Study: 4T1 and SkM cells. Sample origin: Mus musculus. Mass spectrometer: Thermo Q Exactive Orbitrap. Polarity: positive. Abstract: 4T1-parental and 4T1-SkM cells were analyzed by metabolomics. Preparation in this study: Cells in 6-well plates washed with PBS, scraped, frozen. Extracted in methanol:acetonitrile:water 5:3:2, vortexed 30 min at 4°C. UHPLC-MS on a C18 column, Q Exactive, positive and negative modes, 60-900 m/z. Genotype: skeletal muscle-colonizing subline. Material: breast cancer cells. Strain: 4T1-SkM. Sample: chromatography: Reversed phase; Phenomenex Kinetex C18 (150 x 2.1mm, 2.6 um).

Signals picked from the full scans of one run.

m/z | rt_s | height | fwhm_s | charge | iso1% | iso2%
147.065 | 109 | 3.8e6 | 1 | 1 | 7 | -
614.317 | 109 | 3.5e6 | 1 | 1 | 38 | -
189.565 | 109 | 3.5e6 | 2 | 2 | 15 | -
476.179 | 109 | 3.3e6 | 1 | 1 | 43 | -
210.078 | 109 | 3.0e6 | 2 | 2 | 23 | -
467.193 | 109 | 2.8e6 | 1 | 2 | 48 | -
281.138 | 109 | 2.2e6 | 1 | - | - | -
219.064 | 109 | 2.0e6 | 2 | 2 | 21 | -
328.105 | 109 | 1.6e6 | 1 | 2 | 42 | -
132.081 | 109 | 1.5e6 | 1 | - | - | -
262.022 | 109 | 1.4e6 | 2 | 1 | 12 | 35
176.107 | 109 | 1.3e6 | 1 | - | - | -
326.108 | 109 | 1.3e6 | 1 | 2 | 30 | -
183.086 | 109 | 1.3e6 | 1 | - | - | -
198.551 | 109 | 1.2e6 | 2 | 2 | 17 | -
105.070 | 109 | 1.0e6 | 1 | - | - | -
84.057 | 109 | 1.0e6 | 2 | - | - | -
220.062 | 109 | 8.0e5 | 2 | 2 | 25 | -
477.678 | 109 | 7.3e5 | 1 | - | - | -
91.054 | 109 | 7.2e5 | 1 | - | - | -
337.104 | 109 | 7.0e5 | 1 | 1 | 23 | -
188.092 | 109 | 5.0e5 | 1 | - | - | -
83.060 | 109 | 1.3e8 | 13 | - | - | -
172.133 | 109 | 7.2e5 | 2 | - | - | -
174.185 | 110 | 4.4e6 | 1 | 1 | 10 | -
84.057 | 110 | 9.7e5 | 1 | - | - | -
218.211 | 110 | 6.8e6 | 2 | 1 | 12 | -
234.206 | 110 | 3.9e6 | 1 | 1 | 14 | -
278.232 | 110 | 3.4e6 | 1 | 1 | 13 | -
262.237 | 110 | 2.1e6 | 1 | 1 | 14 | -
273.167 | 110 | 8.8e5 | 1 | 1 | 12 | -
198.017 | 110 | 6.4e5 | 9 | - | - | -
81.520 | 110 | 6.3e5 | 2 | - | - | -
251.185 | 110 | 5.9e5 | 2 | - | - | -
131.534 | 111 | 5.3e6 | 6 | - | - | -
132.531 | 111 | 2.2e6 | 6 | - | - | -
227.154 | 111 | 6.9e5 | 2 | 1 | 16 | -
132.035 | 111 | 4.9e5 | 5 | - | - | -
181.014 | 111 | 1.0e6 | 10 | - | - | -
223.988 | 111 | 5.8e5 | 8 | - | - | -
355.063 | 112 | 5.9e5 | 2 | 1 | 22 | -
81.520 | 112 | 4.7e5 | 2 | - | - | -
84.057 | 112 | 8.9e5 | 2 | - | - | -
190.071 | 112 | 5.6e5 | 2 | - | - | -
84.064 | 113 | 6.4e6 | 14 | 1 | 2 | -
74.096 | 113 | 5.4e6 | 11 | 1 | 4 | -
97.076 | 113 | 1.7e6 | 10 | 1 | 5 | -
105.042 | 113 | 1.0e6 | 12 | 1 | 4 | -
114.073 | 114 | 1.2e6 | 6 | 1 | 4 | -
183.078 | 115 | 6.7e5 | 2 | - | - | -
346.331 | 115 | 5.8e5 | 3 | 1 | 22 | -
84.057 | 115 | 9.1e5 | 4 | - | - | -
302.305 | 116 | 8.8e5 | 4 | 1 | 19 | 3
306.263 | 116 | 2.0e6 | 2 | 1 | 15 | 2
244.190 | 116 | 1.5e6 | 1 | 1 | 13 | -
226.180 | 116 | 1.4e6 | 1 | - | - | -
202.216 | 117 | 3.6e6 | 2 | 1 | 11 | -
262.237 | 117 | 1.8e6 | 2 | 1 | 15 | -
290.268 | 117 | 1.6e6 | 2 | 1 | 16 | -
335.221 | 117 | 8.5e5 | 1 | 1 | 21 | -
317.211 | 117 | 4.8e5 | 1 | 1 | 23 | -
246.242 | 117 | 4.4e6 | 2 | 1 | 13 | 1
228.196 | 122 | 1.2e6 | 2 | 1 | 14 | -
158.154 | 125 | 6.7e5 | 2 | 1 | 10 | -
415.211 | 126 | 5.4e6 | 2 | 1 | 26 | 4
432.237 | 126 | 2.1e6 | 2 | 1 | 26 | 4
460.269 | 126 | 1.7e6 | 2 | 1 | 29 | 5
437.193 | 126 | 1.1e6 | 3 | 1 | 26 | 4
846.441 | 126 | 6.5e5 | 2 | 1 | 53 | 16
531.273 | 126 | 4.9e5 | 2 | 1 | 35 | 7
338.342 | 135 | 4.6e5 | 3 | 1 | 24 | 2
104.107 | 155 | 6.0e5 | 4 | 1 | 6 | -
104.107 | 167 | 5.6e5 | 5 | 1 | 6 | -
104.107 | 226 | 4.6e5 | 11 | - | - | -
230.248 | 227 | 8.7e5 | 3 | 1 | 14 | -
274.273 | 227 | 2.0e6 | 3 | 1 | 17 | -
216.922 | 227 | 7.8e5 | 1 | - | - | -
80.948 | 227 | 6.5e5 | 1 | - | - | -
105.042 | 227 | 1.2e7 | 2 | 1 | 4 | -
226.951 | 227 | 7.4e6 | 1 | - | - | -
101.071 | 227 | 4.8e6 | 2 | 1 | 4 | -
90.977 | 227 | 4.7e6 | 1 | - | - | -
158.964 | 227 | 2.8e6 | 1 | - | - | -
89.068 | 227 | 1.8e6 | 2 | - | - | -
294.939 | 227 | 1.7e6 | 1 | - | - | -
69.045 | 227 | 1.6e6 | 1 | - | - | -
242.925 | 227 | 5.5e5 | 1 | - | - | -
74.096 | 228 | 5.2e7 | 2 | 1 | 4 | -
124.087 | 228 | 1.3e7 | 2 | 1 | 6 | -
247.166 | 228 | 8.9e6 | 1 | 1 | 11 | -
153.139 | 228 | 7.5e6 | 2 | 1 | 8 | -
97.076 | 228 | 1.4e6 | 9 | - | - | -
238.907 | 228 | 1.1e6 | 1 | - | - | -
306.894 | 228 | 1.1e6 | 1 | - | - | -
98.961 | 228 | 9.2e5 | 2 | - | - | -
211.946 | 228 | 5.1e5 | 1 | - | - | -
90.507 | 228 | 1.6e7 | 1 | - | - | -
332.916 | 228 | 4.0e6 | 1 | - | - | -
150.128 | 228 | 2.1e6 | 2 | 1 | 11 | -
122.096 | 228 | 1.3e6 | 2 | - | - | -
336.907 | 228 | 1.1e6 | 2 | - | - | -
152.047 | 228 | 8.0e5 | 3 | - | - | -
165.113 | 228 | 6.6e5 | 2 | - | - | -
136.112 | 228 | 6.2e5 | 2 | - | - | -
293.884 | 228 | 5.8e5 | 1 | - | - | -
315.929 | 228 | 5.6e5 | 3 | - | - | -
131.533 | 228 | 1.4e8 | 2 | - | - | -
139.988 | 228 | 1.1e8 | 2 | 1 | 4 | 38
181.014 | 228 | 4.7e7 | 2 | 1 | 5 | 36
184.985 | 228 | 4.6e7 | 2 | 1 | 4 | 37
207.017 | 228 | 2.2e7 | 2 | 1 | 7 | 38
226.012 | 228 | 1.6e7 | 2 | 1 | 8 | 38
144.982 | 228 | 1.6e7 | 2 | 1 | 4 | 41
133.530 | 228 | 7.4e6 | 2 | - | - | -
143.981 | 228 | 5.0e6 | 2 | - | - | -
140.996 | 228 | 4.5e6 | 2 | - | - | -
182.022 | 228 | 3.5e6 | 2 | - | - | -
334.911 | 228 | 3.2e6 | 1 | - | - | -
98.961 | 228 | 3.1e6 | 2 | - | - | -
112.518 | 228 | 2.8e6 | 2 | - | - | -
314.943 | 228 | 2.5e6 | 2 | - | - | -
134.530 | 228 | 2.4e6 | 2 | - | - | -
200.012 | 228 | 2.3e6 | 3 | - | - | -
188.978 | 228 | 2.3e6 | 2 | - | - | -
120.026 | 228 | 1.9e6 | 2 | - | - | -
143.959 | 228 | 1.7e6 | 2 | - | - | -
165.991 | 228 | 1.6e6 | 2 | - | - | -
142.984 | 228 | 1.5e6 | 2 | - | - | -
142.991 | 228 | 1.5e6 | 2 | - | - | -
184.018 | 228 | 1.3e6 | 2 | - | - | -
69.993 | 228 | 1.1e6 | 1 | - | - | -
145.981 | 228 | 1.1e6 | 2 | - | - | -
324.883 | 228 | 1.1e6 | 2 | - | - | -
316.938 | 228 | 1.1e6 | 2 | - | - | -
118.028 | 228 | 1.1e6 | 2 | - | - | -
125.972 | 228 | 1.0e6 | 2 | - | - | -
134.032 | 228 | 1.0e6 | 2 | - | - | -
211.010 | 228 | 9.8e5 | 2 | - | - | -
230.005 | 228 | 9.4e5 | 2 | - | - | -
138.541 | 228 | 7.6e5 | 2 | - | - | -
195.020 | 228 | 7.2e5 | 11 | - | - | -
121.023 | 228 | 6.9e5 | 2 | - | - | -
322.887 | 228 | 6.9e5 | 2 | - | - | -
333.913 | 228 | 6.2e5 | 1 | - | - | -
291.889 | 228 | 6.2e5 | 1 | - | - | -
306.916 | 228 | 5.7e5 | 1 | - | - | -
286.906 | 228 | 5.6e5 | 5 | - | - | -
137.998 | 228 | 5.3e5 | 3 | - | - | -
329.919 | 228 | 5.0e5 | 2 | - | - | -
103.955 | 228 | 4.9e5 | 2 | - | - | -
111.020 | 229 | 2.6e8 | 3 | - | - | -
112.018 | 229 | 1.0e8 | 3 | 1 | 0 | 3
130.159 | 229 | 9.9e7 | 2 | 1 | 8 | -
132.531 | 229 | 5.6e7 | 2 | - | - | -
111.519 | 229 | 2.3e7 | 3 | - | - | -
111.522 | 229 | 2.3e7 | 2 | - | - | -
90.507 | 229 | 1.8e7 | 2 | - | - | -
113.017 | 229 | 1.5e7 | 2 | - | - | -
132.035 | 229 | 1.5e7 | 2 | - | - | -
112.519 | 229 | 7.5e6 | 2 | - | - | -
91.504 | 229 | 6.1e6 | 2 | - | - | -
133.033 | 229 | 4.9e6 | 2 | - | - | -
99.512 | 229 | 2.9e6 | 2 | 1 | 4 | 8
132.032 | 229 | 2.2e6 | 2 | - | - | -
100.510 | 229 | 1.4e6 | 2 | - | - | -
113.518 | 229 | 1.3e6 | 2 | - | - | -
91.008 | 229 | 1.1e6 | 2 | - | - | -
171.006 | 229 | 9.2e5 | 3 | - | - | -
92.503 | 229 | 8.9e5 | 2 | - | - | -
151.035 | 229 | 8.4e5 | 3 | - | - | -
296.970 | 229 | 8.0e5 | 2 | - | - | -
190.978 | 229 | 7.2e5 | 3 | - | - | -
95.044 | 229 | 7.2e5 | 2 | - | - | -
145.954 | 229 | 6.5e5 | 2 | - | - | -
273.916 | 229 | 6.5e5 | 1 | - | - | -
176.492 | 229 | 5.8e5 | 2 | - | - | -
114.558 | 229 | 5.6e5 | 2 | - | - | -
92.006 | 229 | 5.4e5 | 3 | - | - | -
123.545 | 229 | 5.2e5 | 3 | - | - | -
225.138 | 229 | 5.2e5 | 3 | - | - | -
70.991 | 229 | 4.8e5 | 3 | - | - | -
102.034 | 229 | 1.7e8 | 3 | 1 | 0 | 2
122.547 | 229 | 7.6e7 | 3 | 1 | 1 | 2
167.013 | 229 | 4.1e7 | 3 | 1 | 5 | 1
156.991 | 229 | 3.5e7 | 3 | 1 | 3 | 36
81.520 | 229 | 1.7e7 | 3 | - | - | -
109.522 | 229 | 1.4e7 | 6 | - | - | -
102.535 | 229 | 1.3e7 | 3 | - | - | -
90.526 | 229 | 1.0e7 | 3 | - | - | -
123.049 | 229 | 8.7e6 | 3 | - | - | -
130.522 | 229 | 6.5e6 | 4 | - | - | -
125.986 | 229 | 5.5e6 | 3 | 1 | 3 | -
94.045 | 229 | 4.5e6 | 3 | - | - | -
185.983 | 229 | 3.8e6 | 3 | - | - | -
181.988 | 229 | 3.0e6 | 3 | - | - | -
140.986 | 229 | 2.8e6 | 3 | - | - | -
174.957 | 229 | 2.3e6 | 3 | - | - | -
312.942 | 229 | 2.3e6 | 2 | - | - | -
330.915 | 229 | 2.0e6 | 2 | - | - | -
108.023 | 229 | 2.0e6 | 5 | - | - | -
